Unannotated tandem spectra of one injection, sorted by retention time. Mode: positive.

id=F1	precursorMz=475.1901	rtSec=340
mz,Intensity
105.032,13
149.021,5
149.058,100
150.062,12
163.073,7
193.082,4
257.095,4
$$$$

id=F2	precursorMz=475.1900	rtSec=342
mz,Intensity
105.031,22
149.023,14
149.058,100
150.061,12
161.034,5
163.074,27
193.084,4
257.095,8
261.108,3
262.111,5
355.167,7
361.123,7
415.181,7
429.335,3
$$$$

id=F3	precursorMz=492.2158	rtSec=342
mz,Intensity
105.032,22
149.021,14
149.057,100
150.061,10
163.073,35
164.076,6
193.049,4
193.083,8
233.075,25
277.063,12
381.091,27
$$$$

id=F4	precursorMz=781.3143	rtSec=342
mz,Intensity
91.052,1
109.063,2
129.067,1
131.084,2
135.078,1
143.083,2
181.095,1
195.115,2
279.172,11
280.176,3
297.180,1
339.190,5
361.174,2
399.208,1
421.192,1
481.210,3
482.213,1
541.231,4
601.256,6
602.260,2
661.271,13
662.276,5
721.294,33
722.296,13
723.301,3
779.415,1
779.466,1
781.315,100
$$$$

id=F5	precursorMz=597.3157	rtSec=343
mz,Intensity
97.098,1
125.094,3
149.058,1
153.090,1
165.091,1
171.100,2
183.098,2
189.110,4
211.091,6
225.109,1
227.125,4
249.100,1
281.135,1
351.209,1
371.207,1
387.241,2
388.235,2
407.051,2
409.214,18
410.218,7
411.224,2
413.212,1
437.210,10
438.210,4
583.313,2
594.327,2
595.331,11
597.316,100
$$$$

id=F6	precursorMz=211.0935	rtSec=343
mz,Intensity
77.036,5
95.048,11
105.032,100
106.035,6
149.058,44
$$$$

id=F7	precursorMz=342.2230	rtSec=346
mz,Intensity
86.095,17
91.053,5
95.047,9
95.084,8
97.100,5
105.032,100
105.067,5
106.035,9
107.083,7
109.065,6
109.097,5
119.084,7
132.099,9
133.099,11
137.058,5
147.113,13
149.056,5
151.073,6
151.107,8
154.083,13
163.073,84
163.110,5
164.078,9
193.118,13
210.146,10
215.019,5
278.206,6
289.121,5
$$$$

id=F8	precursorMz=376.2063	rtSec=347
mz,Intensity
81.070,6
91.052,6
93.069,6
95.083,7
105.031,36
105.068,8
106.035,7
119.084,11
120.078,100
121.026,31
121.100,8
133.099,17
146.059,11
147.113,18
149.057,37
151.105,6
163.073,24
165.125,11
166.083,22
179.069,15
193.119,8
215.021,6
267.052,7
312.186,12
313.193,8
$$$$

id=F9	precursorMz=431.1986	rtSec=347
mz,Intensity
99.043,3
105.069,4
107.083,29
111.042,6
119.083,100
120.088,6
129.052,6
133.063,40
134.066,4
135.078,71
136.082,7
147.063,3
$$$$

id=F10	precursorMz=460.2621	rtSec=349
mz,Intensity
91.053,6
107.084,16
109.098,5
111.042,7
119.084,100
120.087,9
121.101,6
129.052,8
131.085,5
135.078,61
147.061,6
149.061,6
157.097,5
163.073,5
197.011,5
245.067,9
249.139,6
264.144,6
457.308,9
$$$$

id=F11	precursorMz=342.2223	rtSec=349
mz,Intensity
86.094,19
95.047,4
95.085,5
105.032,100
105.072,4
106.036,9
107.084,5
109.099,4
119.083,5
121.100,5
123.078,3
123.114,3
125.094,3
132.101,14
133.099,8
135.115,4
137.095,4
145.095,5
147.115,16
149.056,3
155.103,5
163.073,74
164.074,8
179.067,4
193.119,6
207.099,4
210.147,3
215.017,5
$$$$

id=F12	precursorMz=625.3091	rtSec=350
mz,Intensity
437.209,6
477.980,4
539.997,10
558.009,4
622.018,100
623.022,24
625.309,22
$$$$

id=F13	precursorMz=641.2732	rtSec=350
mz,Intensity
149.057,12
155.028,5
171.098,8
189.109,5
213.113,6
227.124,65
228.125,5
245.065,11
263.078,25
277.139,7
285.098,5
301.092,13
324.135,14
335.214,4
337.100,29
338.104,11
383.202,4
397.151,10
415.158,12
416.161,4
453.172,72
454.178,15
457.166,5
467.187,4
471.182,40
472.186,7
639.330,7
641.274,100
$$$$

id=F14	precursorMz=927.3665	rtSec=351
mz,Intensity
247.142,1
305.186,2
306.188,1
365.205,4
366.208,2
425.226,3
426.229,2
485.249,1
507.224,1
567.245,1
627.266,1
687.293,1
747.307,3
748.308,2
807.328,7
808.331,3
809.329,1
867.348,24
868.349,11
869.352,3
927.367,100
$$$$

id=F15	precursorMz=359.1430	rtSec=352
mz,Intensity
105.031,59
121.026,100
122.030,6
163.073,69
164.076,9
179.067,57
180.071,9
215.019,4
$$$$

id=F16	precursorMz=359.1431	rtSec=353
mz,Intensity
95.048,4
105.031,81
106.035,5
121.026,100
122.029,7
149.058,3
163.073,85
164.076,9
179.067,70
180.071,7
$$$$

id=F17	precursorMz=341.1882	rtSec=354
mz,Intensity
105.006,4
105.032,100
105.068,3
106.034,7
107.084,4
109.098,3
132.101,4
133.098,3
149.055,4
161.057,5
163.073,82
197.005,4
215.020,5
283.022,4
285.126,10
339.174,4
341.190,61
$$$$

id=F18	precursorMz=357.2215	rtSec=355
mz,Intensity
83.082,9
95.047,3
105.031,98
106.035,4
111.079,8
117.069,3
121.026,81
121.062,4
121.098,3
122.029,6
127.108,6
133.063,4
133.100,4
139.108,4
145.100,4
149.059,7
151.111,5
153.088,4
161.058,7
163.073,100
164.075,5
179.000,4
179.068,66
180.076,7
215.018,4
247.081,3
355.217,4
355.272,7
$$$$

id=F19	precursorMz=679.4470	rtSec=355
mz,Intensity
149.057,1
163.075,1
184.071,1
335.215,3
337.099,17
338.102,4
341.192,1
363.115,8
364.117,1
365.130,34
365.216,1
366.134,8
367.149,2
367.204,1
413.179,1
677.384,1
677.422,1
679.450,100
$$$$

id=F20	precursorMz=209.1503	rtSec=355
mz,Intensity
77.036,3
95.047,11
105.031,100
149.057,53
179.102,7
194.127,6
209.152,10
$$$$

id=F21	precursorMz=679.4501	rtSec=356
mz,Intensity
163.073,1
184.071,2
199.145,1
227.119,1
335.213,1
337.100,12
337.229,1
338.103,2
363.118,3
364.122,1
365.130,21
365.225,1
366.133,4
367.155,1
367.205,3
368.209,1
677.315,1
677.373,1
677.429,2
679.450,100
$$$$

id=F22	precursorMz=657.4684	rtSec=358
mz,Intensity
107.082,8
117.089,43
125.094,12
149.059,12
171.102,16
175.130,21
183.099,8
189.109,25
213.966,9
227.123,47
228.130,9
233.173,8
337.101,38
338.103,49
339.106,39
340.108,27
341.121,13
347.173,10
359.132,9
397.218,16
415.227,12
451.032,8
451.228,16
469.038,26
469.233,35
619.213,100
620.218,29
637.226,9
$$$$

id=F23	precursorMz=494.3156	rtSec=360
mz,Intensity
105.031,47
106.035,4
149.057,73
150.060,8
178.999,5
184.070,14
197.009,8
215.019,13
267.049,7
285.060,10
334.091,100
335.094,14
345.059,4
371.074,14
372.077,4
389.084,10
475.098,32
476.102,10
$$$$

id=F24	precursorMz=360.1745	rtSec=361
mz,Intensity
105.031,27
127.111,8
149.057,100
150.060,9
163.073,3
201.145,17
217.139,6
$$$$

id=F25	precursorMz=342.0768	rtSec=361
mz,Intensity
77.037,4
95.048,6
105.031,100
106.035,8
149.057,73
150.060,6
150.981,20
163.072,7
168.991,8
176.996,4
194.970,5
195.007,12
212.981,19
220.985,3
230.991,7
238.996,23
265.009,5
283.022,24
284.023,3
$$$$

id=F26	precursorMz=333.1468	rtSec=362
mz,Intensity
105.031,27
149.057,100
150.061,11
215.019,3
$$$$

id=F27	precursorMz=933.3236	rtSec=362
mz,Intensity
469.039,9
619.214,100
620.217,37
621.215,11
637.224,11
638.227,4
$$$$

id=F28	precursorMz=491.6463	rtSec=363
mz,Intensity
105.031,40
106.034,3
149.057,63
150.060,7
178.998,4
197.008,7
215.018,12
267.049,7
285.059,10
334.090,100
335.093,13
345.058,3
371.073,13
389.083,10
475.097,30
476.101,9
$$$$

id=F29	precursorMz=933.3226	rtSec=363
mz,Intensity
469.037,9
619.212,100
620.215,34
621.215,10
637.222,10
638.225,4
$$$$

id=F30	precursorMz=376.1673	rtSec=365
mz,Intensity
105.031,21
149.056,100
150.059,10
$$$$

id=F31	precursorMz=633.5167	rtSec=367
mz,Intensity
95.083,4
97.097,4
105.032,5
147.114,3
149.056,100
150.059,8
165.125,4
245.220,3
263.233,5
279.228,5
281.241,13
282.247,4
283.022,7
299.251,10
315.116,3
317.128,13
318.134,3
321.133,4
321.193,4
323.180,3
334.092,5
337.099,46
338.102,7
399.068,5
$$$$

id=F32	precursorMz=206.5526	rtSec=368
mz,Intensity
77.037,16
84.955,11
95.046,50
105.031,100
106.038,17
150.981,45
160.988,28
168.991,13
178.997,34
197.008,71
202.015,9
$$$$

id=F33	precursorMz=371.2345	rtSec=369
mz,Intensity
79.053,15
81.067,16
83.083,17
95.083,6
97.098,67
105.031,35
107.083,33
109.099,14
125.093,67
127.107,14
135.076,8
149.056,100
150.059,6
153.085,11
163.072,6
171.099,25
189.108,23
197.010,7
215.017,11
227.053,14
227.123,11
245.064,46
263.072,32
285.062,9
319.100,15
369.197,10
369.246,10
371.236,20
$$$$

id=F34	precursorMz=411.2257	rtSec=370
mz,Intensity
97.062,5
105.031,15
149.056,18
197.011,4
215.019,4
229.135,6
245.065,5
411.226,100
$$$$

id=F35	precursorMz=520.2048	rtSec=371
mz,Intensity
99.042,3
105.030,10
149.056,100
150.059,11
184.069,18
193.081,8
337.120,4
337.266,4
$$$$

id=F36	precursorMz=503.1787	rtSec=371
mz,Intensity
105.030,12
149.056,100
150.059,11
193.081,5
$$$$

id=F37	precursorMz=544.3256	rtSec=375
mz,Intensity
124.998,5
149.055,4
184.069,100
185.072,6
233.073,8
337.097,32
338.099,5
361.265,3
423.129,4
$$$$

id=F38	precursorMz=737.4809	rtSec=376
mz,Intensity
117.085,1
149.055,1
157.097,1
189.102,1
239.073,1
337.097,1
421.177,1
422.201,1
423.227,1
425.232,1
434.203,1
554.245,1
614.267,1
673.273,1
674.276,2
675.286,1
733.303,1
734.297,6
734.420,1
735.301,2
735.413,1
737.482,100
$$$$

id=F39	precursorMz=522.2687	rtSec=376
mz,Intensity
81.067,7
95.083,7
105.030,23
121.099,5
124.994,5
147.041,5
149.022,5
149.056,25
151.143,5
157.081,28
163.071,71
164.075,6
184.069,100
189.010,6
191.065,5
215.016,5
261.103,52
262.105,6
305.091,66
306.094,8
337.265,79
338.269,21
350.260,5
403.161,19
409.116,33
410.118,7
519.313,8
520.321,9
$$$$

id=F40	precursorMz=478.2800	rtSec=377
mz,Intensity
81.066,7
95.082,7
97.062,4
98.981,4
105.031,8
107.083,5
109.099,4
119.083,6
123.078,5
123.113,4
125.055,4
133.095,7
147.111,5
149.128,5
215.019,5
249.054,4
253.136,21
263.233,7
267.052,4
306.271,19
307.275,5
337.215,4
337.265,100
338.268,30
339.244,7
339.268,7
475.237,4
475.292,5
$$$$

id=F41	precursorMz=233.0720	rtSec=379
mz,Intensity
73.025,19
101.020,100
105.039,5
110.972,7
146.994,8
156.977,8
215.017,15
$$$$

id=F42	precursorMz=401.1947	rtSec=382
mz,Intensity
105.030,6
121.098,2
147.039,1
149.055,9
163.069,2
178.999,2
197.005,2
215.016,6
228.129,3
267.044,1
271.062,7
285.057,2
289.073,10
293.150,1
311.183,1
329.192,1
345.134,30
346.138,7
399.294,3
401.195,100
$$$$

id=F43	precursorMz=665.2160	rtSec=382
mz,Intensity
337.095,77
338.098,15
351.110,100
352.113,20
353.115,3
$$$$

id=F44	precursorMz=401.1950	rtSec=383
mz,Intensity
105.030,23
107.085,2
109.097,3
119.044,2
131.081,2
149.055,30
150.056,2
163.071,3
177.051,2
178.992,2
197.007,5
215.017,5
221.075,4
228.129,2
271.063,7
289.077,5
345.134,28
346.133,7
399.064,2
399.271,2
399.298,6
401.193,100
$$$$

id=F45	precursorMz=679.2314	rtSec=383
mz,Intensity
337.095,19
338.097,4
351.110,100
352.113,22
365.125,33
366.128,8
$$$$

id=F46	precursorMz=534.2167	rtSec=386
mz,Intensity
105.030,9
149.055,100
150.058,11
193.080,11
351.133,4
$$$$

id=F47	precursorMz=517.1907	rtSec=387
mz,Intensity
105.030,11
113.056,3
149.055,100
150.058,11
193.080,6
$$$$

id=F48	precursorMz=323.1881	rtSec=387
mz,Intensity
109.001,10
136.995,100
137.999,4
155.005,12
211.066,4
$$$$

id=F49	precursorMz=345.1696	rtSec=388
mz,Intensity
105.030,41
106.033,4
158.978,2
163.070,36
164.074,4
210.964,2
215.037,11
228.970,2
233.047,22
267.025,2
285.030,2
289.108,49
290.113,5
345.169,100
$$$$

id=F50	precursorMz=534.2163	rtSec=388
mz,Intensity
105.030,10
113.057,3
149.055,100
150.058,10
193.079,10
351.133,3
$$$$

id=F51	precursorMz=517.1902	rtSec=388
mz,Intensity
105.030,11
149.055,100
150.058,10
193.080,5
$$$$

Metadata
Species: Homo sapiens
MS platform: maXis
Preparation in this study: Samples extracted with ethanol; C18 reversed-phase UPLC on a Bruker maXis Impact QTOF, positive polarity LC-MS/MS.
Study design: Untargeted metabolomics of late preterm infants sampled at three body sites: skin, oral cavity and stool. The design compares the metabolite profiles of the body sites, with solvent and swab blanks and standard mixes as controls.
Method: C18 RP-UPLC maXis Impact positive mode
Material: oral cavity swab
Clinical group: healthy late preterm infant
